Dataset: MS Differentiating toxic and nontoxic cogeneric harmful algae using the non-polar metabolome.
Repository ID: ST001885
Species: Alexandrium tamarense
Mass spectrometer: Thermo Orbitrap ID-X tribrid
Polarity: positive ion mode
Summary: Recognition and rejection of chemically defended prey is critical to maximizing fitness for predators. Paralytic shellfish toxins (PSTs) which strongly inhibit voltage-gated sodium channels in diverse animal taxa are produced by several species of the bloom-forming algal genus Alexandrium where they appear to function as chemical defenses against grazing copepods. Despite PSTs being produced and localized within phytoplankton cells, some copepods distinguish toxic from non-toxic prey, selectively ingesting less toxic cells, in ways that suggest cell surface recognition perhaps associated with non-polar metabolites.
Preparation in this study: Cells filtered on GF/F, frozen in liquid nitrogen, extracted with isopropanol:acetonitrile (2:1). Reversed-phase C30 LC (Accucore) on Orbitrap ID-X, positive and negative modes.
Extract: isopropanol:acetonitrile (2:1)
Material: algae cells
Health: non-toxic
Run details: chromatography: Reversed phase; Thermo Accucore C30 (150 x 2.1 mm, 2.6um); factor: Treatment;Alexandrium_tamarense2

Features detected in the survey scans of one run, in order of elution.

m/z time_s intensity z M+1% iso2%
684.556 305 2.3e6 1 50 -
622.541 305 2.2e6 1 32 6
706.635 305 1.8e6 1 47 16
944.719 305 1.3e6 1 56 20
653.454 305 6.3e5 - - -
630.546 306 2.8e6 1 44 -
966.682 306 1.6e6 1 70 -
313.274 306 1.3e6 - - -
650.572 306 1.1e6 1 36 -
597.488 306 1.1e6 1 50 -
928.724 306 9.0e5 1 55 -
705.468 306 8.0e5 1 36 -
255.174 306 6.8e5 1 20 -
1024.724 306 7.5e5 1 82 27
832.609 306 7.1e5 1 83 -
774.601 306 7.0e5 1 60 15
696.650 306 7.0e5 1 43 -
916.666 306 6.5e5 1 72 -
1277.987 308 7.9e5 1 73 38
936.692 308 3.0e6 1 60 19
1006.770 308 2.9e6 1 68 24
964.723 308 1.8e6 1 60 19
1020.786 308 1.6e6 1 83 32
686.572 308 1.2e6 1 54 -
663.496 309 3.4e6 1 42 11
735.661 309 3.2e6 1 43 12
800.617 309 9.7e5 1 53 15
941.647 309 7.2e5 1 58 22
684.203 309 4.4e6 1 46 31
661.555 310 1.6e6 1 38 10
606.546 310 1.3e6 1 41 11
703.602 311 3.7e6 1 43 5
616.497 311 3.7e6 1 38 8
717.618 311 1.9e6 1 43 10
583.470 311 8.1e5 1 40 -
789.543 311 1.2e6 1 58 18
812.619 311 8.6e5 1 62 -
960.692 311 8.5e5 1 64 -
761.677 312 2.7e6 1 54 13
693.578 312 1.1e6 1 52 -
1030.770 312 7.3e5 1 68 20
729.618 312 1.2e6 1 44 -
629.523 312 7.6e5 - - -
743.633 312 6.3e5 1 46 -
1056.786 313 3.5e6 1 77 27
1070.802 313 2.3e6 1 75 34
1014.739 313 1.9e6 1 74 21
741.575 313 1.8e6 1 40 15
642.513 313 1.2e6 1 46 -
991.663 313 7.9e5 1 71 19
800.604 313 3.6e6 1 59 -
582.509 313 7.9e5 - - -
655.539 314 1.8e6 1 44 8
678.614 314 9.2e5 1 51 -
720.661 314 8.6e5 - - -
607.541 314 1.5e6 - - -
624.640 314 1.4e6 1 33 -
638.656 314 1.1e6 1 48 15
882.625 314 9.6e5 1 57 -
566.514 314 8.7e5 1 51 -
579.518 314 6.3e5 - - -
537.535 315 3.8e6 1 31 9
636.556 315 3.2e6 1 38 10
567.438 315 2.0e6 1 34 -
794.590 315 1.6e6 1 35 -
900.672 315 1.1e6 1 69 -
884.661 315 8.4e5 - - -
257.190 316 2.8e6 1 19 -
538.483 316 2.6e6 1 34 7
1199.016 316 2.0e6 1 83 45
521.456 316 2.0e6 1 38 8
293.248 316 9.5e5 1 18 -
762.567 316 6.9e5 1 52 -
1010.708 316 2.8e6 1 79 25
239.179 316 2.2e6 1 15 -
313.274 316 2.0e6 1 21 -
335.258 316 1.7e6 1 25 -
578.514 316 1.6e6 1 36 -
629.454 316 1.3e6 1 49 -
588.499 316 9.2e5 1 48 -
1080.786 316 8.8e5 1 76 20
1068.669 316 6.7e5 - - -
864.635 316 6.2e5 1 43 -
799.604 317 1.3e6 - - -
681.468 317 9.1e5 1 42 -
874.677 317 8.4e5 1 74 -
893.527 317 7.5e5 - - -
652.532 317 6.5e5 1 38 -
792.575 317 3.7e6 1 44 -
624.556 317 1.6e6 1 44 -
780.577 318 9.2e5 1 52 -
1500.029 318 9.1e5 1 101 58
659.572 318 3.8e6 1 45 10
1522.011 318 1.6e6 1 89 75
908.530 319 2.8e6 - - -
912.538 319 2.3e6 1 32 12
931.519 319 1.9e6 1 68 22
950.687 319 1.8e6 1 73 -
1088.833 319 1.8e6 1 76 30
532.439 319 1.0e6 1 25 -
681.554 319 9.4e5 1 38 -
1818.067 319 8.0e5 1 88 -
639.496 319 3.4e6 1 45 10
1010.658 319 2.4e6 1 69 27
1229.987 319 2.1e6 1 77 34
617.514 319 9.8e5 1 48 -
599.504 319 8.9e5 1 46 -
732.578 319 6.4e5 1 47 -
662.572 320 8.7e5 1 41 -
746.677 320 6.2e5 1 69 -
704.630 320 6.7e5 1 48 -
646.577 321 1.9e6 1 46 -
1280.003 321 9.9e5 1 79 41
765.543 321 9.6e5 1 55 18
788.619 321 8.5e5 1 49 -
1253.987 321 7.0e5 1 89 65
632.561 322 4.7e6 1 38 11
564.535 322 1.0e6 - - -
627.640 322 6.3e5 1 59 -
719.594 322 1.9e6 1 48 -
613.624 322 1.4e6 1 43 -
918.682 323 6.9e5 - - -
800.617 323 6.8e5 1 39 -
679.470 323 1.7e6 1 13 8
924.693 323 1.5e6 1 54 -
702.547 323 9.6e5 - - -
735.734 323 8.8e5 - - -
944.719 323 8.7e5 - - -
898.656 323 7.6e5 - - -
1202.990 323 6.5e5 1 82 -
962.708 324 2.0e6 1 50 13
685.551 324 1.3e6 1 60 -
735.661 324 1.3e6 1 68 16
949.675 324 1.2e6 - - -
173.448 324 9.1e5 - - -
311.237 324 1.7e6 1 25 -
1566.040 324 1.2e6 1 86 63
924.525 325 1.0e6 - - -
173.448 325 9.6e5 - - -
680.473 325 8.2e5 - - -
691.562 325 6.5e5 1 47 -
632.525 325 3.3e6 1 54 -
907.522 325 1.6e6 1 60 -
385.274 325 1.6e6 - - -
900.671 325 7.3e5 - - -
993.701 325 6.5e5 - - -
742.635 325 6.3e5 - - -
860.661 326 1.1e6 1 57 -
800.604 326 7.8e5 - - -
782.593 327 2.2e6 1 45 14
928.533 327 1.2e6 - - -
1325.063 327 2.8e6 1 87 47
693.614 327 2.4e6 1 40 10
968.697 327 1.7e6 1 59 -
948.671 327 1.6e6 - - -
779.565 327 1.3e6 1 44 -
1010.658 327 9.9e5 - - -
612.535 327 7.1e5 1 58 -
536.504 327 6.3e5 - - -
1330.018 328 4.9e6 1 92 45
339.289 328 4.9e6 1 24 -
923.553 328 4.0e6 1 62 24
649.519 328 3.3e6 1 47 9
936.693 328 9.7e5 1 80 -
992.698 328 9.1e5 - - -
848.640 328 8.8e5 - - -
1351.078 328 1.4e6 1 118 56
866.651 328 7.8e5 1 65 -
1356.034 329 4.1e6 1 92 48
706.489 329 7.0e5 - - -
711.567 329 1.6e6 1 51 -
719.630 329 1.4e6 1 56 -
886.677 330 4.9e6 1 63 17
814.632 330 9.6e5 1 42 -
850.656 330 7.0e5 - - -
902.687 330 6.9e5 1 74 -
926.687 330 6.7e5 - - -
758.593 330 6.3e5 - - -
1082.802 330 3.2e6 1 76 34
956.755 330 2.2e6 1 55 19
1096.817 330 1.9e6 1 72 28
970.771 330 1.4e6 1 61 28
1040.755 330 1.3e6 1 60 24
705.486 330 1.2e6 - - -
1482.081 330 8.7e5 1 84 52
914.708 330 8.7e5 1 62 -
815.559 332 4.7e6 1 58 19
610.483 332 4.7e6 1 40 9
838.634 332 4.1e6 1 61 17
593.456 332 3.0e6 1 43 9
910.677 332 1.8e6 1 63 19
792.575 332 2.5e6 1 50 15
478.389 332 1.5e6 1 39 -
980.755 332 1.2e6 1 58 18
788.583 332 8.7e5 1 49 19
492.405 332 7.6e5 - - -
994.771 332 7.4e5 1 69 -
615.438 332 6.2e5 1 34 -
616.530 334 1.5e6 1 45 9
436.342 334 1.1e6 1 25 -
658.577 334 8.0e5 1 46 -
733.609 334 2.1e6 1 49 13
840.573 334 9.0e5 1 41 15
1010.658 335 9.7e5 1 90 30
413.266 335 6.5e5 1 25 -
945.535 335 6.5e5 1 77 21
558.509 336 4.1e6 1 32 5
523.472 336 1.4e6 1 37 -
1098.985 336 1.0e6 1 84 33
392.288 336 8.4e5 - - -
952.703 337 9.2e5 - - -
631.452 337 7.7e5 1 26 -
635.522 338 6.5e5 1 30 -
1129.956 338 4.5e6 1 78 32
1125.000 338 7.8e5 1 87 47
567.498 339 6.2e5 1 35 -
549.488 340 3.2e6 1 41 8
588.499 340 2.0e6 1 46 19
315.232 340 1.7e6 1 28 -
1497.171 340 9.3e5 1 108 -
605.454 340 6.8e5 1 27 -
339.289 340 6.7e5 - - -
944.697 340 6.3e5 1 68 -
953.706 340 6.2e5 - - -
1151.016 340 1.7e6 1 95 46
285.242 340 7.8e5 - - -
173.448 340 6.5e5 - - -
638.572 340 6.4e5 1 44 -
1326.866 341 7.0e5 1 68 -
832.607 341 1.7e6 1 55 15
994.713 341 1.3e6 1 73 29
920.697 341 1.3e6 1 65 -
1048.000 341 9.7e5 1 100 -
928.703 341 9.0e5 - - -
962.011 342 1.1e6 1 56 -
738.603 342 9.2e5 1 41 -
526.567 342 8.5e5 1 35 -
673.588 342 7.0e5 1 41 -
582.630 343 4.1e6 1 36 9
715.527 343 2.6e6 1 51 14
507.525 343 2.6e6 1 33 -
693.614 343 1.4e6 1 47 -
1205.987 343 1.3e6 1 84 38
938.708 343 1.2e6 1 88 -
802.598 343 1.1e6 1 62 -
826.620 343 9.5e5 1 52 19
594.630 343 9.4e5 1 30 -
688.586 343 9.3e5 1 68 -
871.787 343 6.7e5 1 60 -
639.496 343 3.4e6 1 43 8
1232.003 343 9.7e5 1 102 43
976.703 343 7.6e5 - - -
928.724 343 7.3e5 1 74 -
966.739 343 6.6e5 1 47 -
755.591 344 2.0e6 1 49 14
1016.755 344 1.9e6 1 71 35
1420.050 344 8.1e5 1 80 -
758.593 344 7.1e5 1 39 -
1058.802 344 4.3e6 1 81 34
733.609 344 4.0e6 1 49 12
1072.817 344 2.6e6 1 88 33
643.530 344 1.1e6 1 60 -
688.588 344 9.6e5 1 66 -
564.499 344 7.4e5 - - -
658.577 345 1.0e6 - - -
820.714 345 9.7e5 1 58 -
849.517 345 9.3e5 1 76 -
778.667 345 9.2e5 1 58 -
766.577 345 3.2e6 1 68 18
942.549 345 2.8e6 1 40 9
707.594 345 1.4e6 1 58 16
912.692 345 1.3e6 1 89 -
962.708 345 7.4e5 1 59 -
1040.669 346 4.5e6 1 74 27
938.541 346 3.1e6 - - -
982.771 346 1.1e6 1 88 28
970.713 346 9.4e5 1 75 -
996.786 346 7.5e5 1 63 23
1878.088 346 7.5e5 1 162 -
961.530 346 2.1e6 1 69 18
291.232 346 9.9e5 - - -
978.718 346 7.1e5 - - -
686.572 347 4.4e6 1 49 -
1122.833 348 4.7e6 1 84 33
1066.770 349 3.1e6 1 76 28
1043.695 349 1.6e6 1 68 35
566.551 349 9.4e5 1 42 -
762.603 349 7.2e5 1 52 -
812.619 349 1.3e6 1 56 15
672.593 350 4.1e6 1 44 9
806.591 350 7.8e5 1 45 -
758.222 351 3.1e6 1 46 28
614.514 351 2.1e6 1 43 11
545.454 351 1.6e6 1 36 -
616.551 351 1.5e6 1 35 7
1242.023 351 9.2e5 1 84 37
624.593 351 8.4e5 1 45 9
621.506 351 7.0e5 1 37 -
523.472 352 4.8e6 1 31 7
568.530 352 3.1e6 1 40 8
540.499 352 2.4e6 1 38 7
984.606 352 1.0e6 1 62 29
295.263 352 8.2e5 1 21 -
313.274 352 6.2e5 - - -
575.503 352 1.7e6 1 38 -
798.682 352 7.0e5 1 55 -
1208.003 353 2.3e6 1 83 35
638.572 353 7.6e5 1 43 -
436.342 355 1.3e6 1 31 -
636.556 356 3.4e6 1 40 8
641.512 356 8.4e5 1 52 -
776.583 357 6.4e5 1 48 18
762.603 358 2.4e6 1 54 18
413.266 358 7.4e5 - - -
888.692 359 3.2e6 1 63 18
972.786 359 2.8e6 1 74 21
916.724 359 1.9e6 1 62 17
893.648 359 1.2e6 1 61 18
958.771 360 4.5e6 1 62 20
660.556 361 3.2e6 1 52 10
665.512 361 8.7e5 1 38 -
560.504 361 8.2e5 1 31 -
629.550 362 4.4e6 1 42 10
351.253 362 2.0e6 1 25 -
982.771 364 1.4e6 1 65 25
912.692 364 1.0e6 1 70 -
996.786 364 8.7e5 1 72 23
1022.802 364 4.2e6 1 73 24
966.739 364 2.8e6 1 67 22
642.546 364 1.2e6 1 50 -
664.551 364 7.2e5 1 48 -
614.514 365 2.2e6 1 44 11
943.663 365 1.8e6 1 64 20
610.541 367 2.1e6 1 40 10
1040.755 367 9.1e5 1 71 26
716.655 367 8.7e5 1 49 16
1218.023 367 8.6e5 1 76 34
1110.833 367 8.4e5 1 83 29
615.496 367 8.1e5 1 37 -
1280.075 368 3.2e6 1 100 44
1244.039 368 9.7e5 1 102 36
902.708 368 8.9e5 1 67 13
673.588 368 8.0e5 1 40 -
667.506 368 7.0e5 1 46 -
584.525 368 7.4e5 1 38 -
832.606 370 3.2e6 1 56 12
687.603 370 6.6e5 1 38 -
714.567 370 6.7e5 1 54 -
820.607 371 8.4e5 1 48 15
652.672 371 2.8e6 1 41 10
565.567 371 2.7e6 1 45 7
666.687 371 2.2e6 1 49 12
967.579 371 1.4e6 1 67 20
610.625 371 9.2e5 1 41 -
957.679 371 6.9e5 - - -
636.556 372 2.9e6 1 42 10
808.609 372 1.1e6 1 49 -
952.724 372 9.8e5 1 58 15
736.588 372 9.7e5 1 54 -
762.603 372 7.6e5 1 76 20
641.512 372 6.7e5 1 36 -
788.640 373 8.0e5 1 44 16
760.609 373 1.4e6 1 43 -
830.687 373 1.4e6 1 62 21
566.514 373 1.3e6 1 37 9
594.546 373 1.2e6 1 44 -
844.703 373 1.0e6 1 45 12
549.488 373 7.7e5 1 34 -
980.755 373 6.6e5 - - -
636.593 373 6.3e5 1 58 -
778.598 375 8.1e5 1 65 19
958.771 376 1.5e6 1 54 18
888.692 376 1.2e6 1 58 15
972.786 376 9.2e5 1 58 25
990.739 377 2.0e6 1 64 22
1060.817 377 1.9e6 1 87 24
1074.833 377 1.3e6 1 78 28
1018.770 377 8.5e5 1 73 26
784.666 377 8.9e5 1 63 15
850.656 377 6.3e5 - - -
616.509 378 1.1e6 1 46 13
948.729 378 6.2e5 - - -
925.488 378 3.8e6 1 75 47
1030.603 378 1.2e6 1 58 36
880.703 379 2.1e6 1 56 -
894.718 379 1.3e6 1 75 18
1046.744 379 9.0e5 - - -
965.480 379 7.1e5 1 65 41
792.671 379 6.4e5 1 54 -
1044.619 379 6.4e5 1 76 41
712.588 380 3.9e6 1 51 9
998.802 380 3.0e6 1 67 28
810.625 380 2.5e6 1 58 18
714.603 380 2.3e6 1 51 16
942.739 380 1.6e6 1 78 22
669.545 380 1.1e6 1 37 -
1022.744 380 7.9e5 - - -
1360.065 380 7.6e5 1 106 47
341.305 380 7.2e5 - - -
959.493 380 7.1e5 1 80 48
